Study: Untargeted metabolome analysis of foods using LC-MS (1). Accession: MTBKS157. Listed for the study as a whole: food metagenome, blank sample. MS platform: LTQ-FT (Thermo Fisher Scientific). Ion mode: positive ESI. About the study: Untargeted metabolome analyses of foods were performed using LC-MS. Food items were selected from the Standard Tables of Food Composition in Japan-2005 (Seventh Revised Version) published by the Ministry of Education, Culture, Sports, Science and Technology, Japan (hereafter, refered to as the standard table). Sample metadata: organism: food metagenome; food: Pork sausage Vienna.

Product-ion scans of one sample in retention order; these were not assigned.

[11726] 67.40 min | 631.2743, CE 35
strong (>30%): 600.1600
medium (5-30%): 478.2827 479.2816 481.3095 581.6354 582.3168 613.6005 614.3255
weak (<5%): 299.1940 480.4028

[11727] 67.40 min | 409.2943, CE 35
strong (>30%): 373.3162 390.6721 391.3477
medium (5-30%): 227.2067 254.1509 301.6801 315.2009 321.3476 339.0373 349.3941 350.9785 355.2533 356.2691 378.2954 388.3591 392.4214
weak (<5%): 287.9253 297.2546

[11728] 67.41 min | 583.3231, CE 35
strong (>30%): 565.2780 566.3073
medium (5-30%): 341.3591 342.3005
weak (<5%): 343.2441 421.4576 568.5515

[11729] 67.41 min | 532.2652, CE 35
strong (>30%): 514.0805
weak (<5%): 395.3718 523.3941

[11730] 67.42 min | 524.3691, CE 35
strong (>30%): 506.4166
medium (5-30%): 184.0054
weak (<5%): 351.3895

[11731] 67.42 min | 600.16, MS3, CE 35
strong (>30%): 476.2552 477.3824
medium (5-30%): 451.4225 582.1957
weak (<5%): 314.2870 450.3198 495.3190 572.4201

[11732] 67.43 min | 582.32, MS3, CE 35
strong (>30%): 295.2462 296.2289 538.4053
medium (5-30%): 225.2011 252.8545 254.2820 291.2596 564.6768
weak (<5%): 402.2958 523.4060

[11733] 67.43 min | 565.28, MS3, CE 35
strong (>30%): 341.3351
medium (5-30%): 411.7094
weak (<5%): 415.2418 538.3434

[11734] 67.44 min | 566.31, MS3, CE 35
strong (>30%): 341.4444 342.4238
medium (5-30%): 548.1951
weak (<5%): 322.1982 402.5796 422.3986 444.3807 538.1624

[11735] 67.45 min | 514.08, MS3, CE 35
strong (>30%): 285.1677 401.1316 440.3483 460.3659 469.3018 496.2614
medium (5-30%): 293.2112 472.4445

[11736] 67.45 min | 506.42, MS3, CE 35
strong (>30%): 447.3791
medium (5-30%): 267.2693 311.3990
weak (<5%): 162.9096 304.1309 419.2910 488.2174

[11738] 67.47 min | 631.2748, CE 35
strong (>30%): 479.3136 582.2385 600.2047
medium (5-30%): 478.2579 481.4262 614.1736
weak (<5%): 299.8499 346.2083

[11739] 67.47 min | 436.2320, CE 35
strong (>30%): 400.9899
medium (5-30%): 417.6856

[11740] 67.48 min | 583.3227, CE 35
strong (>30%): 565.3130 566.3757
medium (5-30%): 341.3550 342.4194
weak (<5%): 402.3552

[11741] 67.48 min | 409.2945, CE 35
strong (>30%): 373.1749 391.2529
medium (5-30%): 123.0606 231.0710 264.0398 307.9094 355.2697 391.9940
weak (<5%): 257.9480 263.2106 291.1271 325.2708 327.1477 338.3241 346.3285 374.3913 380.4244

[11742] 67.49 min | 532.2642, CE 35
strong (>30%): 513.9830
weak (<5%): 476.2028 477.0851 508.8326 514.7698 522.8705

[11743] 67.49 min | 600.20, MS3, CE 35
strong (>30%): 476.3082 477.3024
medium (5-30%): 582.0455
weak (<5%): 196.2385 451.4131

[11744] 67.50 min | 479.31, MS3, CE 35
strong (>30%): 461.3562
medium (5-30%): 287.4444 451.2894
weak (<5%): 314.2850

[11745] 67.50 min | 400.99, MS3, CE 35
strong (>30%): 181.0655
medium (5-30%): 233.0140 383.2306
weak (<5%): 166.0021

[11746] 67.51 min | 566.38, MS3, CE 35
strong (>30%): 342.4604
medium (5-30%): 341.3318
weak (<5%): 493.4052 548.1329

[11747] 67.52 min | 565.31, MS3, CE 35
strong (>30%): 341.3224
weak (<5%): 547.3754

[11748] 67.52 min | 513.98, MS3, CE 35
strong (>30%): 428.8786 441.9590
medium (5-30%): 241.8271

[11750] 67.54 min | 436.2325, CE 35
strong (>30%): 401.1090
medium (5-30%): 417.9918
weak (<5%): 417.2120

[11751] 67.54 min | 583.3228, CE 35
strong (>30%): 565.3060 566.3228
medium (5-30%): 341.3381 342.3882
weak (<5%): 297.2754 555.5891 567.1110 574.5718

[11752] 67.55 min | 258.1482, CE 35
strong (>30%): 172.9579
weak (<5%): 152.0939 240.1481

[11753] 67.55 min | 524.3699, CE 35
strong (>30%): 506.4474
medium (5-30%): 184.1053

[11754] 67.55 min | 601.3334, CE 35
strong (>30%): 440.2585 565.0657 585.6246 594.9248
medium (5-30%): 375.3694 396.9172 406.8685 460.3940 489.6802 541.4368 567.0424 575.0648 587.5960

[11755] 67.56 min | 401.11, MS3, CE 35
strong (>30%): 181.0109
medium (5-30%): 233.1317 383.2820
weak (<5%): 201.0527

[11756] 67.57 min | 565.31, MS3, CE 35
strong (>30%): 244.6123 341.4045 385.2357
medium (5-30%): 401.2025

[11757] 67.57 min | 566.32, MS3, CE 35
strong (>30%): 341.4302 342.3453
weak (<5%): 421.1420 422.2101 547.3884 548.1605

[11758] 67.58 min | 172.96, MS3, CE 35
strong (>30%): 145.0221
medium (5-30%): 116.9486 131.0288
weak (<5%): 107.0751 126.9248

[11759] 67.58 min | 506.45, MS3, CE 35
strong (>30%): 447.3877
weak (<5%): 166.1194 181.0169 265.2662 311.6909 478.2855

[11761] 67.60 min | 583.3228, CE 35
strong (>30%): 341.3409 565.2956

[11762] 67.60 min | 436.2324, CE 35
strong (>30%): 401.0238
medium (5-30%): 418.3329
weak (<5%): 348.1011 417.4733 419.2477

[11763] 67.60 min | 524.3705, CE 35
strong (>30%): 506.4033
medium (5-30%): 184.0613
weak (<5%): 483.1916 485.8328 515.0613

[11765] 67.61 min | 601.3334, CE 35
strong (>30%): 351.2686 472.3832 585.3218
medium (5-30%): 177.0445 235.1343 267.2744 305.0182 307.1127 378.3448 382.1552 429.1995 490.3870 515.3713 538.9055 571.5574 583.1731

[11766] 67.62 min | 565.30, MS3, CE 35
strong (>30%): 341.4176
weak (<5%): 506.2831 547.4290

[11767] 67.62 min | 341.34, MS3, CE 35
strong (>30%): 122.9155 266.8211

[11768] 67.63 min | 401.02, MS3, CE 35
strong (>30%): 181.1274
medium (5-30%): 233.0926 383.0163
weak (<5%): 384.3614

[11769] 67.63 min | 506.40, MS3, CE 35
strong (>30%): 447.2910
medium (5-30%): 162.5815 498.0380
weak (<5%): 166.0087 267.4117 418.6431 444.3138 447.9580 487.2560

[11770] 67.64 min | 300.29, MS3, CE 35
strong (>30%): 282.3107
medium (5-30%): 265.3749 270.4053
weak (<5%): 121.0572 235.3352 264.3471

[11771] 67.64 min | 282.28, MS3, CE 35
strong (>30%): 252.4214 264.2947
medium (5-30%): 121.2257 135.2344 149.0286 210.7950 265.1188
weak (<5%): 106.9872 140.9651 198.2833 233.8442 265.7523

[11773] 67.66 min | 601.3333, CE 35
strong (>30%): 388.6733 423.4578 477.2097 576.4832 577.8542 582.8443 583.4459
medium (5-30%): 178.9700 333.1946 476.0750 481.3567 573.3446

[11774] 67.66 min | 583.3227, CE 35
strong (>30%): 341.3814 565.2917

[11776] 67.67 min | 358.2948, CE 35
strong (>30%): 299.2485
medium (5-30%): 168.9366 196.8739 340.2104
weak (<5%): 322.3292 323.2006 327.0411 341.1938 343.1884

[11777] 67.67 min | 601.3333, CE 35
strong (>30%): 444.2354 453.3270 480.8021 490.2585 555.5791 564.8126 567.1577 584.5875 585.3983
medium (5-30%): 211.0565 318.3242 319.2982 370.2889 403.2058 431.2945 544.6929 547.5252 549.3319

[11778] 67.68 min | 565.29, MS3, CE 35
strong (>30%): 341.4020
weak (<5%): 314.9998 332.0900 338.9634

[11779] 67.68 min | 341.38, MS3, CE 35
strong (>30%): 108.8863 247.2532 285.3928
medium (5-30%): 97.2992 110.7551 124.8973 135.0415 137.1841 173.2549 187.3197 207.1445 242.9585 248.9400 258.1555 265.3515 267.3596 292.1401

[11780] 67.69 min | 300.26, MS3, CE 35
strong (>30%): 282.3640
medium (5-30%): 83.6503 121.0537 264.3344 270.2591
weak (<5%): 124.3259 226.7421 254.2780 283.3812

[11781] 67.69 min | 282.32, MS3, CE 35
strong (>30%): 252.2559 264.2532
medium (5-30%): 265.2728
weak (<5%): 81.8203 91.0186 92.9929 109.1947 121.1686 122.8928 135.1879 151.1323 184.2079 212.4655 224.8504 253.3043

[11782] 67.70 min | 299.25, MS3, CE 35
strong (>30%): 168.8164 196.9170
medium (5-30%): 98.5698 215.3302

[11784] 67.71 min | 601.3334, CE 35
strong (>30%): 582.5286 583.4637
medium (5-30%): 287.1351 386.9879 412.2754 477.4068 478.2483 493.1617 498.0338 513.5872 515.4600 516.1597 550.5668 565.1562 570.4034 585.4753 591.4580 592.6420

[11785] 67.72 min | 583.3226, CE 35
strong (>30%): 341.3231 565.2740
weak (<5%): 421.3060

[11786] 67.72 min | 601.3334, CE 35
strong (>30%): 489.3136 556.3031 583.4351 584.1783 585.1234
medium (5-30%): 223.1600 330.1253 464.5549 488.1488 494.4301 511.3316 527.9790 531.2716 564.3130 566.4764 571.6982 579.2112 580.9542

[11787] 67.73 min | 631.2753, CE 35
strong (>30%): 478.2782 581.2385 599.2674 613.1139
medium (5-30%): 299.2161 480.3157
weak (<5%): 494.0972 518.0189 538.2621

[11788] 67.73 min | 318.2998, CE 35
strong (>30%): 282.3362 300.3161
weak (<5%): 265.3340

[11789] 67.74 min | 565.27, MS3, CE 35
strong (>30%): 341.4262
weak (<5%): 547.4057

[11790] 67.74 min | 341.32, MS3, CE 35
strong (>30%): 111.0807 249.2166 285.2525
medium (5-30%): 108.9666 121.0452 123.1377 136.9878 162.0540 162.9594 177.1064 192.5746 243.3914 247.2872 266.9668 323.2600
weak (<5%): 149.1852 165.1411 167.2554

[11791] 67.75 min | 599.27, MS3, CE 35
strong (>30%): 476.3530
medium (5-30%): 581.4623 582.4768
weak (<5%): 313.2241 450.3412

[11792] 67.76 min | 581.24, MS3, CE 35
strong (>30%): 295.1546 537.3698
medium (5-30%): 225.2440 237.4729 253.0646 297.1641 521.1699 522.3458 563.7363
weak (<5%): 210.9634 349.3590 417.1122 493.2543 507.4205 519.3611 546.2384
